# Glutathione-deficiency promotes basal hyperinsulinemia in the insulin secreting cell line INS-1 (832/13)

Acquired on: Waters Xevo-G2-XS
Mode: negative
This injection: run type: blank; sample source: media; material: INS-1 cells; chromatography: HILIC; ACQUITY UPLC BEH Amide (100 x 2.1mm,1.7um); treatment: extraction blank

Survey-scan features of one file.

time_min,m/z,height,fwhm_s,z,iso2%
3.52,501.202,5.5e3,4,-,-
3.52,292.178,4.9e3,3,-,-
3.52,312.049,2.9e3,4,-,-
3.52,330.168,2.1e4,4,-,-
3.53,221.058,7.5e3,3,-,-
3.53,311.168,2.9e3,11,-,-
3.53,206.159,2.0e4,3,-,-
3.53,325.198,8.6e3,5,1,-
3.54,249.145,1.0e4,3,-,-
3.54,253.155,7.2e3,3,-,-
3.54,252.442,7.1e3,3,-,-
3.54,254.160,3.6e3,4,-,-
3.54,118.040,4.6e3,18,-,-
3.56,119.035,6.6e3,20,-,-
3.56,601.179,3.1e3,6,-,-
3.57,147.031,3.7e4,19,-,-
3.57,157.907,3.2e4,8,1,25
3.57,182.929,2.1e4,4,1,42
3.57,156.911,4.9e3,9,-,-
3.57,148.014,4.5e3,19,-,-
3.57,190.286,8.6e3,14,-,-
3.57,134.046,6.6e3,15,-,-
3.57,209.948,3.1e3,5,-,-
3.58,248.973,1.2e4,48,-,-
3.58,134.893,6.4e3,14,-,-
3.58,222.990,5.9e3,11,-,-
3.58,278.162,4.9e3,3,-,-
3.59,270.976,9.5e3,3,-,-
3.60,186.044,3.7e4,2,-,-
3.60,221.013,5.4e3,2,-,-
3.60,270.972,8.4e3,4,1,-
3.60,89.023,7.0e3,3,-,-
3.61,325.186,3.0e3,2,-,-
3.61,205.097,1.1e4,5,-,-
3.62,192.040,4.2e3,17,-,-
3.62,227.066,3.0e3,9,-,-
3.63,283.263,4.2e3,24,-,-
3.63,209.061,3.0e3,3,-,-
3.64,159.844,4.8e3,20,-,-
3.65,201.025,8.4e3,16,-,-
3.66,214.071,2.0e4,54,-,-
3.66,257.924,3.0e3,10,-,-
3.67,325.013,3.9e3,4,-,-
3.67,258.922,1.1e4,11,-,-
3.68,265.039,3.1e3,3,-,-
3.69,381.079,4.1e3,13,-,-
3.69,469.141,2.8e3,18,-,-
3.70,269.108,1.0e4,3,-,-
3.71,197.806,7.7e3,26,-,-
3.71,210.153,2.9e3,2,-,-
3.71,195.810,6.5e3,25,-,-
3.73,431.226,4.6e3,3,1,13
3.73,199.804,3.7e3,26,-,-
3.74,215.069,3.5e3,4,-,-
3.74,311.179,3.5e3,2,-,-
3.75,98.060,3.7e3,3,-,-
3.76,174.077,2.9e4,3,1,2
3.76,142.049,2.4e4,3,1,-
3.76,201.069,1.2e4,2,-,-
3.76,167.081,4.8e3,3,-,-
3.76,189.039,3.8e3,3,-,-
3.76,436.106,3.4e3,4,1,-
3.77,268.068,3.9e3,5,-,-
3.77,303.020,3.3e3,3,-,-
3.77,158.026,3.1e3,3,-,-
3.77,153.103,4.6e3,7,-,-
3.78,171.113,2.1e4,7,1,-
3.78,156.011,3.7e3,15,-,-
3.79,130.086,2.0e4,6,-,-
3.79,144.101,3.4e3,4,-,-
3.80,212.339,5.4e3,38,-,-
3.85,236.133,1.6e4,3,-,-
3.86,237.138,3.5e4,3,-,-
3.87,215.080,8.4e3,3,-,-
3.88,219.845,6.5e3,6,-,-
3.90,255.821,8.3e3,6,-,-
3.90,257.819,8.0e3,8,-,-
3.90,217.001,4.2e3,6,-,-
3.91,219.842,7.3e3,3,1,73
3.91,162.839,1.6e4,42,-,-
3.91,217.004,4.9e3,2,-,-
3.92,201.025,1.9e4,9,1,-
3.92,160.840,1.8e4,27,-,-
3.92,187.008,6.1e3,15,1,-
3.95,255.232,8.2e3,41,-,-
3.96,94.979,5.4e3,23,-,-
3.96,189.069,5.8e3,3,-,-
3.97,283.263,5.0e3,11,-,-
3.98,121.028,4.9e3,3,1,-
3.98,351.133,1.9e4,3,-,-
3.98,126.018,5.9e3,9,-,-
3.98,222.031,3.1e3,4,-,-
3.99,173.101,3.4e4,4,-,-
3.99,164.919,1.8e4,2,-,-
3.99,103.054,1.6e4,4,1,-
3.99,172.098,1.3e4,4,-,-
3.99,283.029,1.1e4,4,1,-
3.99,352.130,5.7e3,3,1,-
3.99,232.057,4.0e3,7,-,-
3.99,134.894,3.5e3,4,-,-
3.99,319.007,3.4e3,4,1,44
3.99,597.187,3.0e3,6,1,-
3.99,118.065,2.9e3,4,-,-
3.99,246.074,9.5e3,6,1,-
3.99,217.028,7.9e3,5,1,-
3.99,325.184,4.1e3,22,1,17
3.99,171.094,3.1e3,4,-,-
4.00,232.060,4.6e3,2,1,-
4.00,260.073,3.2e3,4,-,-
4.00,399.107,3.2e3,15,-,-
4.00,398.108,1.4e4,14,1,37
4.00,442.140,6.8e3,10,1,37
4.00,540.178,5.9e3,9,-,-
4.00,237.090,5.8e3,7,-,-
4.00,263.040,3.2e3,4,-,-
4.01,371.104,1.7e4,10,1,36
4.01,261.041,9.0e3,5,-,-
4.01,469.144,7.7e3,10,1,42
4.01,425.121,4.4e3,20,-,-
4.01,391.141,4.0e3,2,-,-
4.01,487.112,3.3e3,3,1,36
4.01,446.180,3.2e3,8,-,-
4.01,229.007,3.0e3,8,-,-
4.01,159.092,1.2e4,4,1,-
4.01,391.134,4.3e3,3,-,-
4.01,288.059,3.9e3,3,-,-
4.01,380.121,2.9e3,2,-,-
4.02,429.154,7.3e3,4,1,35
4.02,186.056,3.0e3,5,-,-
4.02,271.070,2.8e3,3,-,-
4.02,203.342,2.6e4,3,-,-
4.02,142.066,2.3e4,4,-,-
4.02,390.143,8.6e3,5,-,-
4.02,285.085,4.7e3,4,-,-
4.03,332.078,4.9e3,5,-,-
4.03,361.008,3.3e3,5,-,-
4.03,131.989,3.2e3,2,-,-
4.03,225.064,3.2e3,4,-,-
4.03,366.109,2.0e4,5,-,-
4.07,132.866,4.4e3,12,-,-
4.07,134.864,3.5e3,19,-,-
4.08,448.229,3.8e3,4,1,-
4.08,249.135,1.7e4,4,1,-
4.08,317.148,1.2e4,5,-,-
4.08,135.103,1.2e4,4,-,-
4.08,179.055,9.0e3,12,-,-
4.08,356.157,5.1e3,5,-,-
4.08,299.135,4.5e3,4,-,-
4.08,304.141,3.9e3,3,-,-
4.09,130.843,2.9e4,3,-,-
4.09,414.246,1.3e4,3,1,17
4.09,343.170,1.1e4,6,1,19
4.09,221.141,5.8e3,4,1,-
4.09,258.922,5.8e3,3,-,-
4.09,329.157,5.1e3,5,1,-
4.09,188.045,3.9e3,5,-,-
4.09,430.225,3.8e3,3,-,-
4.09,319.128,3.3e3,5,1,-
4.09,195.135,4.2e3,5,-,-
4.09,430.220,3.6e3,3,-,-
4.10,359.150,3.5e3,5,-,-
4.10,295.106,2.9e3,19,-,-
4.10,252.072,5.1e3,3,-,-
4.10,258.082,4.0e3,5,-,-
4.11,309.030,3.3e3,3,-,-
4.11,336.046,3.6e3,4,-,-
4.12,210.154,6.1e3,3,-,-
4.12,169.097,1.6e4,3,1,-
4.12,310.179,5.0e3,5,-,-
4.12,209.151,3.1e3,3,-,-
4.13,311.180,7.3e3,3,-,-
4.13,357.064,3.6e3,3,1,-
4.15,255.232,8.4e3,12,-,-
4.15,157.097,5.2e3,4,-,-
4.17,431.228,4.8e3,3,1,-
4.19,128.034,6.9e3,3,1,-
4.19,116.070,5.7e3,4,-,-
4.24,221.092,5.6e3,4,-,-
4.24,225.147,2.9e3,7,-,-
4.25,226.150,6.9e3,3,-,-
4.25,359.149,5.4e3,5,1,-
4.25,225.144,3.2e3,3,-,-
4.25,442.140,2.9e3,9,-,-
4.25,160.840,1.7e4,14,1,93
4.25,248.053,3.2e3,5,-,-
4.26,136.107,2.3e4,4,-,-
4.26,414.246,1.7e4,3,1,18
4.26,188.045,5.4e3,5,-,-
4.26,258.082,5.3e3,8,1,-
4.26,130.843,2.8e4,3,-,-
4.26,343.171,2.3e4,4,1,17
4.26,272.099,1.5e4,6,-,-
4.26,329.156,6.7e3,5,1,17
4.26,319.127,4.6e3,4,1,55
4.26,430.223,4.6e3,3,-,-
4.26,172.957,4.2e3,16,-,-
4.26,288.077,3.9e3,6,-,-
4.26,157.061,3.9e3,4,-,-
4.27,135.103,6.5e3,5,-,-
4.27,164.835,4.7e3,15,-,-
